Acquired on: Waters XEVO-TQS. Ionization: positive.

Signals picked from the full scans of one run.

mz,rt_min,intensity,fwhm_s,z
256.865,6.95,2.8e6,15,-
300.836,6.95,2.7e6,9,-
148.056,6.95,2.4e6,9,-
89.043,6.95,2.3e6,6,-
150.296,6.97,3.6e6,9,-
175.386,6.97,2.9e6,14,-
127.830,6.97,2.9e6,22,-
300.708,6.97,2.8e6,9,-
175.770,6.97,2.6e6,10,-
229.662,6.97,2.3e6,7,-
121.238,6.98,3.8e6,41,-
119.574,6.98,3.0e6,43,-
128.214,6.98,2.7e6,5,-
130.198,6.98,2.7e6,37,-
184.027,6.98,2.6e6,7,-
102.932,6.98,2.5e6,18,-
161.817,6.98,2.4e6,11,-
125.014,6.98,2.2e6,7,-
134.743,7.00,3.3e6,10,-
256.737,7.00,2.8e6,31,-
239.071,7.00,2.7e6,14,-
149.336,7.00,2.5e6,7,-
288.675,7.00,2.2e6,16,-
116.885,7.02,3.6e6,11,-
88.723,7.02,2.9e6,8,-
142.999,7.02,2.8e6,13,-
177.306,7.02,2.5e6,12,-
206.813,7.03,3.1e6,10,-
387.563,7.03,2.8e6,22,-
256.993,7.03,2.5e6,12,-
239.199,7.03,2.4e6,7,-
161.945,7.03,2.3e6,8,-
262.945,7.03,2.2e6,6,-
132.631,7.05,3.7e6,6,-
300.900,7.05,3.0e6,7,-
256.609,7.05,3.0e6,13,-
300.964,7.05,2.7e6,7,-
89.107,7.05,2.6e6,7,-
257.057,7.05,2.5e6,13,-
238.879,7.05,2.5e6,8,-
111.061,7.05,2.2e6,7,-
239.135,7.07,3.1e6,12,-
137.943,7.07,3.1e6,10,-
174.042,7.07,2.8e6,11,-
120.406,7.07,2.7e6,8,-
218.333,7.07,2.6e6,9,-
177.498,7.07,2.2e6,9,-
217.373,7.08,3.7e6,18,-
405.612,7.08,2.9e6,9,-
128.022,7.08,2.7e6,9,-
175.962,7.10,3.6e6,9,-
216.477,7.10,3.2e6,42,-
133.015,7.10,2.8e6,19,-
195.100,7.10,2.7e6,8,-
226.526,7.10,2.6e6,13,-
206.877,7.10,2.4e6,10,-
175.642,7.10,2.3e6,6,-
226.654,7.12,3.8e6,23,-
189.851,7.12,3.7e6,78,-
129.622,7.12,3.6e6,13,-
301.092,7.12,3.2e6,5,-
149.336,7.12,3.1e6,5,-
122.134,7.12,3.1e6,17,-
176.410,7.12,2.8e6,17,-
190.235,7.12,2.4e6,10,-
176.474,7.13,3.8e6,15,-
191.835,7.13,2.8e6,14,-
132.823,7.13,2.8e6,11,-
147.992,7.13,2.5e6,8,-
147.480,7.13,2.2e6,7,-
138.455,7.15,3.2e6,9,-
128.150,7.15,2.6e6,9,-
300.964,7.17,3.6e6,10,-
132.887,7.17,2.8e6,8,-
230.302,7.18,3.6e6,29,-
256.929,7.18,3.2e6,34,-
122.006,7.18,2.9e6,52,-
191.771,7.18,2.8e6,17,-
194.972,7.20,3.3e6,26,-
190.043,7.22,3.8e6,88,-
175.706,7.22,3.1e6,8,-
164.377,7.22,3.1e6,7,-
127.958,7.22,3.0e6,6,-
191.899,7.24,3.6e6,132,-
190.171,7.24,3.4e6,16,-
273.122,7.24,3.3e6,8,-
288.547,7.24,3.3e6,11,-
229.790,7.24,3.2e6,17,-
388.011,7.24,2.6e6,14,-
148.120,7.25,3.2e6,7,-
192.219,7.25,3.0e6,15,-
173.466,7.27,3.1e6,31,-
388.203,7.27,3.0e6,10,-
134.679,7.27,3.0e6,6,-
189.979,7.30,3.8e6,33,-
230.366,7.30,3.6e6,28,-
191.707,7.30,3.3e6,26,-
129.942,7.30,2.6e6,12,-
159.321,7.30,2.3e6,12,-
119.510,7.32,3.5e6,15,-
